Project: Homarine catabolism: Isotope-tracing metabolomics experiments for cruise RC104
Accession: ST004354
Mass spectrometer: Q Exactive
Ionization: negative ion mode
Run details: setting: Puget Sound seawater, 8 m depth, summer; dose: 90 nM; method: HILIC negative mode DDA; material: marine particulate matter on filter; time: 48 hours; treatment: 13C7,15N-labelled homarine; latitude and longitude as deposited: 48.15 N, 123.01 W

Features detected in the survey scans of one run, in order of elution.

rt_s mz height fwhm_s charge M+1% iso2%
106 179.0341 2.7e4 11 - - -
106 274.0424 1.8e4 21 - - -
106 459.1869 1.5e4 14 - - -
106 405.1914 1.4e4 21 - - -
107 363.1811 7.7e4 34 - - -
107 163.1118 2.4e4 25 - - -
107 335.1498 2.2e4 23 - - -
107 291.1236 1.4e4 25 - - -
107 213.0219 1.4e4 7 - - -
109 319.1395 9.1e4 17 - - -
109 233.1178 5.2e4 25 - - -
109 151.0754 4.2e4 25 - - -
109 215.1647 3.4e4 18 - - -
109 505.1921 1.8e4 15 - - -
109 212.1241 1.6e4 12 - - -
109 236.1243 1.4e4 45 - - -
110 215.0839 1.0e5 7 - - -
110 295.1547 9.2e4 33 - - -
110 153.0216 7.0e4 12 - - -
110 195.1019 4.3e4 21 - - -
110 251.1285 2.8e4 22 - - -
110 212.0254 2.0e4 70 - - -
111 193.0698 8.1e4 15 2 16 -
111 337.1654 5.3e4 34 - - -
111 141.0910 4.5e4 18 - - -
111 225.0068 4.2e4 16 - - -
111 293.1392 3.4e4 34 - - -
111 279.0984 3.0e4 22 - - -
111 299.1860 2.8e4 15 - - -
111 307.1548 2.0e4 45 - - -
111 115.0056 1.6e4 15 - - -
113 139.0753 1.0e5 19 - - -
113 86.0234 9.6e4 34 - - -
113 185.1175 5.1e4 38 - - -
113 364.1843 2.0e4 27 - - -
114 277.1554 8.8e4 20 1 28 -
114 393.2280 4.6e4 23 1 30 -
114 179.0704 4.0e4 19 - - -
114 109.0646 1.9e4 15 - - -
114 160.0142 1.4e4 23 - - -
114 151.0389 1.3e4 14 - - -
116 211.2790 5.0e4 14 - - -
116 201.1489 4.2e4 12 - - -
116 61.0165 3.9e4 7 - - -
116 327.2174 3.8e4 29 - - -
116 275.1651 2.5e4 19 - - -
116 192.0618 2.4e4 15 - - -
117 61.1150 1.1e5 24 - - -
117 145.0507 4.3e4 14 - - -
117 221.0813 2.7e4 27 - - -
117 329.2331 2.6e4 25 - - -
117 95.9154 2.4e4 23 - - -
117 95.0489 1.9e4 24 - - -
117 331.1315 1.8e4 16 - - -
117 124.0004 1.5e4 45 - - -
118 209.1176 7.2e4 20 1 16 -
118 212.0185 3.2e4 27 - - -
118 253.1078 3.2e4 15 - - -
118 329.1239 2.7e4 19 - - -
118 121.0646 2.0e4 35 - - -
120 112.9843 5.1e4 8 - - -
120 61.0164 4.5e4 12 - - -
120 213.9632 4.2e4 25 - - -
120 211.2785 4.1e4 11 - - -
120 219.1021 3.0e4 28 - - -
120 239.1283 2.3e4 27 - - -
121 122.0347 7.0e4 5 - - -
121 148.0505 6.9e4 9 - - -
121 136.0505 6.7e4 5 - - -
121 163.0615 6.1e4 8 - - -
121 237.1128 4.2e4 13 - - -
121 162.0663 3.8e4 13 - - -
121 149.0458 3.5e4 9 - - -
121 281.1391 3.3e4 31 - - -
121 288.1214 2.1e4 23 - - -
121 61.0255 2.1e4 32 - - -
121 296.1580 2.0e4 24 - - -
121 125.8979 2.0e4 63 - - -
121 127.0501 1.8e4 16 - - -
121 170.1177 1.7e4 31 - - -
122 228.0910 6.5e4 16 - - -
122 199.1332 5.0e4 33 - - -
122 167.0704 3.9e4 36 - - -
122 61.0031 1.5e4 32 - - -
122 417.1681 1.4e4 17 - - -
124 81.0332 8.0e4 12 - - -
124 127.0388 7.8e4 12 - - -
124 314.2083 3.2e4 11 - - -
124 159.0836 2.7e4 22 - - -
124 281.2483 2.0e4 37 - - -
124 395.1705 1.7e4 19 - - -
124 244.1680 1.6e4 13 - - -
124 237.1337 1.5e4 19 - - -
125 145.0509 1.0e5 7 - - -
125 133.0508 6.6e4 9 - - -
125 131.0351 5.4e4 15 - - -
125 157.0510 4.0e4 11 - - -
125 227.1284 3.0e4 15 - - -
125 186.0776 3.0e4 13 - - -
125 93.0081 2.4e4 16 - - -
125 188.9507 2.3e4 13 - - -
125 110.0428 2.3e4 7 - - -
125 119.0238 1.9e4 16 - - -
125 156.9954 1.9e4 19 - - -
125 116.0241 1.9e4 9 - - -
125 187.0615 1.7e4 9 - - -
125 117.0908 1.5e4 31 - - -
126 163.0754 3.7e4 13 - - -
126 160.0506 3.2e4 27 - - -
126 228.5925 2.0e4 7 - - -
128 199.0063 1.1e5 19 - - -
128 145.0859 3.8e4 20 - - -
128 227.0921 3.2e4 29 - - -
128 117.0445 2.8e4 24 - - -
128 231.1232 2.3e4 12 - - -
128 344.2185 1.8e4 24 - - -
129 179.0375 9.8e4 15 - - -
129 263.1398 6.8e4 17 - - -
129 261.1275 5.9e4 17 - - -
129 193.1074 5.1e4 16 - - -
129 375.1294 4.8e4 13 - - -
129 171.1129 2.9e4 12 - - -
130 197.1176 7.8e4 12 - - -
130 187.1332 5.8e4 12 - - -
130 138.0185 4.1e4 34 - - -
130 105.0544 3.5e4 12 - - -
130 107.9219 3.4e4 11 - - -
130 61.1153 2.4e4 6 - - -
130 160.9484 2.1e4 14 - - -
130 217.0416 1.8e4 12 - - -
130 230.1523 1.4e4 8 - - -
131 129.0545 9.5e4 19 - - -
131 137.0232 5.8e4 17 - - -
131 180.0327 4.0e4 16 - - -
131 61.0166 4.0e4 11 - - -
131 514.2836 3.4e4 16 1 29 -
131 193.0498 2.6e4 16 - - -
131 180.0619 2.2e4 9 - - -
133 178.9647 1.8e4 6 - - -
133 175.0966 1.8e4 9 - - -
134 360.2391 3.8e4 11 - - -
134 334.1770 2.5e4 15 - - -
135 301.2018 8.4e4 12 1 23 -
135 300.1927 8.3e4 13 1 17 -
135 158.0832 2.1e4 9 - - -
135 316.1664 1.9e4 11 - - -
135 329.1331 1.8e4 16 - - -
135 317.1754 1.8e4 11 - - -
137 330.2032 5.7e4 15 - - -
137 74.9895 5.4e4 18 - - -
137 212.0170 3.9e4 55 - - -
137 189.1123 2.7e4 7 - - -
137 153.0546 2.6e4 24 - - -
137 123.0803 2.6e4 12 - - -
137 83.0125 1.4e4 20 - - -
138 92.0203 4.7e4 12 - - -
138 305.1239 3.8e4 11 - - -
138 401.2400 3.4e4 13 - - -
138 337.1502 1.7e4 7 - - -
138 153.0183 1.5e4 14 - - -
138 273.0977 1.3e4 11 - - -
140 179.0539 5.8e4 7 - - -
140 299.1861 5.3e4 12 - - -
140 190.0613 4.0e4 12 - - -
140 142.0988 3.2e4 9 - - -
140 134.0058 2.7e4 9 - - -
140 163.0391 1.9e4 27 - - -
141 145.0507 8.0e4 11 - - -
141 225.1603 5.8e4 12 - - -
141 247.1119 3.9e4 10 - - -
141 379.1151 2.7e4 8 - - -
141 164.0343 2.6e4 21 - - -
141 147.0552 2.5e4 11 - - -
141 405.2138 1.5e4 11 - - -
142 149.0961 9.9e4 5 - - -
142 187.0603 9.1e4 7 - - -
142 61.1149 8.8e4 5 - - -
142 109.0646 7.7e4 7 - - -
142 357.2141 7.3e4 7 - - -
142 215.1395 7.2e4 8 - - -
142 245.1026 6.9e4 5 - - -
142 211.0970 6.6e4 5 - - -
142 381.1916 6.2e4 46 - - -
142 311.1498 6.2e4 11 - - -
142 165.0911 5.8e4 8 - - -
142 224.9845 5.8e4 28 - - -
142 141.0910 5.1e4 5 - - -
142 431.1741 4.9e4 5 - - -
142 187.0967 4.7e4 9 - - -
142 286.1770 4.7e4 8 - - -
142 215.0919 4.4e4 16 - - -
142 353.1604 4.2e4 5 - - -
142 215.1097 3.9e4 5 - - -
142 93.0000 3.8e4 13 - - -
142 379.1760 3.7e4 8 - - -
142 546.2562 3.6e4 8 - - -
142 387.2248 3.5e4 8 - - -
142 327.1347 3.4e4 5 - - -
142 111.0802 3.4e4 4 - - -
142 371.2297 3.3e4 12 - - -
142 151.0754 3.3e4 8 - - -
142 93.0176 3.1e4 19 - - -
142 364.1877 3.1e4 8 - - -
142 241.0715 3.0e4 19 - - -
142 225.0761 2.9e4 11 - - -
142 633.2583 2.9e4 7 - - -
142 203.0917 2.9e4 9 - - -
142 267.1236 2.7e4 8 - - -
142 209.0813 2.6e4 10 - - -
142 195.0655 2.5e4 10 - - -
142 391.1985 2.5e4 7 - - -
142 395.1706 2.4e4 14 - - -
142 97.0282 2.4e4 13 - - -
142 61.0166 2.4e4 11 - - -
142 428.2508 2.3e4 5 - - -
142 213.1126 2.2e4 11 - - -
142 205.0866 2.2e4 8 - - -
142 442.2667 1.9e4 7 - - -
142 99.0074 1.9e4 8 - - -
142 133.0647 1.8e4 7 - - -
142 181.9909 1.8e4 11 - - -
142 165.0547 1.8e4 14 - - -
142 249.1128 1.7e4 38 - - -
142 295.1184 1.6e4 7 - - -
144 291.1601 1.2e5 4 - - -
144 185.0811 1.1e5 5 - - -
144 383.2073 1.1e5 7 1 24 -
144 277.1443 1.0e5 5 - - -
144 339.1808 9.5e4 7 1 18 -
144 217.1074 9.0e4 5 - - -
144 171.0655 8.6e4 5 - - -
144 341.1965 8.3e4 5 - - -
144 151.0390 8.1e4 7 - - -
144 265.1443 7.9e4 7 - - -
144 316.1876 6.7e4 7 - - -
144 197.0811 6.5e4 7 - - -
144 355.1759 6.3e4 7 - - -
144 115.0388 6.1e4 8 - - -
144 397.1863 6.1e4 7 - - -
144 183.0654 5.3e4 7 - - -
144 313.1654 5.1e4 5 - - -
144 200.1284 5.0e4 4 - - -
144 179.0705 5.0e4 9 - - -
144 208.1098 4.8e4 5 - - -
144 199.0969 4.2e4 15 - - -
144 192.0658 4.1e4 7 - - -
144 272.1614 3.8e4 5 - - -
144 201.0760 3.8e4 9 - - -
144 309.1341 3.7e4 5 - - -
144 201.1124 3.7e4 7 - - -
144 111.0439 3.6e4 29 - - -
144 169.0496 3.3e4 7 - - -
144 223.0967 3.2e4 7 - - -
144 458.2617 3.0e4 8 - - -
144 238.1273 3.0e4 7 - - -
144 399.2019 2.9e4 7 - - -
144 255.0854 2.9e4 7 - - -
144 107.0489 2.7e4 20 - - -
144 127.0752 2.6e4 9 - - -
144 239.0919 2.6e4 5 - - -
144 202.0738 2.5e4 11 - - -
144 327.1447 2.3e4 8 - - -
144 243.0869 2.1e4 8 - - -
144 241.1076 2.0e4 15 - - -
144 421.2091 1.9e4 8 - - -
144 107.9328 1.9e4 108 - - -
144 126.9038 1.8e4 11 - - -
144 472.2770 1.7e4 7 - - -
144 99.0438 1.6e4 57 - - -
144 95.0489 1.5e4 12 - - -
144 161.0454 1.4e4 11 - - -
144 71.0126 1.3e4 20 - - -
145 121.0752 1.1e5 6 - - -
145 159.1016 7.6e4 7 - - -
145 265.1291 6.8e4 5 - - -
145 231.1344 4.5e4 10 - - -
145 141.0546 4.4e4 16 - - -
145 243.1597 3.4e4 6 - - -
145 247.1183 2.7e4 10 - - -
145 152.0455 1.4e4 28 - - -
146 121.0507 1.1e5 6 - - -
146 133.0508 6.3e4 47 - - -
146 209.0447 6.2e4 26 - - -
146 163.0616 5.8e4 10 - - -
146 122.0347 4.7e4 26 - - -
146 147.0663 4.6e4 11 - - -
146 175.0615 3.5e4 8 - - -
146 96.0078 2.8e4 14 - - -
146 178.0262 2.7e4 7 - - -
146 204.1235 2.4e4 13 - - -
146 263.1287 2.3e4 6 - - -
146 115.9194 1.8e4 39 - - -
148 92.0241 1.2e5 28 - - -
148 134.0348 6.7e4 11 - - -
148 108.0190 2.8e4 9 - - -
148 136.8905 2.2e4 33 - - -
148 74.0234 1.7e4 62 - - -
148 133.0590 1.6e4 8 - - -
148 162.0775 1.5e4 15 - - -
149 134.8935 6.1e4 41 - - -
149 114.9328 6.0e4 40 - - -
149 98.0234 3.4e4 34 - - -
149 65.9972 3.2e4 10 - - -
149 61.0165 3.1e4 12 - - -
149 170.9959 1.4e4 16 - - -
150 61.0004 9.9e4 13 - - -
150 99.9245 7.8e4 26 - - -
150 90.9700 7.1e4 50 - - -
150 138.9093 2.5e4 16 - - -
152 194.9050 1.1e5 24 - - -
152 145.0508 1.0e5 11 - - -
152 143.9145 6.2e4 11 - - -
152 140.9644 4.7e4 34 - - -
152 171.0667 4.6e4 30 - - -
152 159.0667 4.3e4 19 - - -
152 61.9864 4.3e4 30 - - -
152 186.0776 4.1e4 29 - - -
152 144.0556 3.8e4 16 - - -
152 361.1502 3.4e4 17 - - -
152 90.0084 3.1e4 20 - - -
152 118.9256 3.0e4 28 - - -
152 133.0396 1.8e4 9 - - -
152 188.0919 1.8e4 73 - - -
152 160.9533 1.3e4 9 - - -
153 61.0360 4.4e4 11 - - -
153 178.9020 1.9e4 30 - - -
153 118.9408 1.8e4 33 - - -
154 180.0706 4.7e4 13 2 25 -
154 157.0106 1.4e4 8 - - -
154 212.3614 1.4e4 12 - - -
156 162.9590 7.7e4 110 - - -
156 74.9925 7.1e4 160 - - -
156 88.0391 4.4e4 79 - - -
156 199.0605 3.1e4 14 - - -
156 244.9053 1.9e4 66 - - -
156 119.0602 1.8e4 19 - - -
156 146.0349 1.7e4 26 - - -
156 66.0085 1.7e4 16 - - -
157 98.9544 9.3e4 20 - - -
157 143.9145 4.3e4 34 - - -
157 180.9572 2.9e4 43 - - -
157 251.1285 1.9e4 31 - - -
157 195.9051 1.6e4 21 - - -
157 76.9901 1.5e4 22 - - -
158 61.1150 8.7e4 8 - - -
158 97.0394 4.0e4 32 - - -
158 93.0081 3.0e4 33 - - -
158 212.1332 2.1e4 17 - - -
158 116.0242 2.0e4 24 - - -
158 144.9535 1.5e4 14 - - -
160 145.0508 9.9e4 23 - - -
160 130.0399 6.8e4 19 - - -
160 131.0351 5.2e4 25 - - -
160 150.0662 4.9e4 42 - - -
160 94.0285 2.6e4 22 - - -
160 146.0712 2.4e4 26 - - -
160 109.0094 2.0e4 18 - - -
160 110.0428 1.5e4 16 - - -
161 118.0398 4.7e4 13 - - -
161 108.0554 3.0e4 33 - - -
161 142.9564 2.6e4 33 - - -
163 188.9385 6.1e4 173 - - -
163 138.0661 4.4e4 14 - - -
163 212.1312 3.5e4 21 - - -
163 153.0311 3.2e4 20 - - -
164 100.9448 4.1e4 28 - - -
164 156.9421 2.2e4 29 - - -
164 212.8764 2.0e4 18 - - -
165 133.0858 2.4e4 29 - - -
166 249.0223 9.3e4 21 1 19 -
166 143.0338 2.6e4 41 - - -
166 294.9031 2.1e4 43 - - -
166 61.0035 1.6e4 61 - - -
166 222.9142 1.3e4 21 - - -
167 61.0176 3.5e4 13 - - -
167 162.9019 2.7e4 27 - - -
167 90.9322 1.7e4 27 - - -
169 61.0166 5.2e4 6 - - -
169 246.9294 2.0e4 61 - - -
169 127.0348 1.8e4 27 - - -
170 228.9314 4.7e4 159 - - -
170 105.0544 4.2e4 25 - - -
170 156.9954 3.4e4 35 - - -
170 204.9124 3.2e4 72 - - -
170 61.0018 1.6e4 17 - - -
170 90.0084 1.5e4 7 - - -
171 121.0395 2.2e4 39 - - -
171 272.0184 1.5e4 58 - - -
173 325.0439 2.5e4 27 - - -
173 128.0445 1.8e4 30 - - -
173 211.0664 1.6e4 38 - - -
173 75.9933 1.3e4 14 - - -
174 304.0783 4.4e4 31 1 25 -
175 61.1150 1.1e5 18 - - -
175 110.0347 5.5e4 33 - - -
175 212.8740 5.0e4 8 - - -
175 211.2786 4.6e4 22 - - -
175 68.0129 4.5e4 21 - - -
175 241.0825 4.4e4 31 - - -
175 76.9867 2.9e4 17 - - -
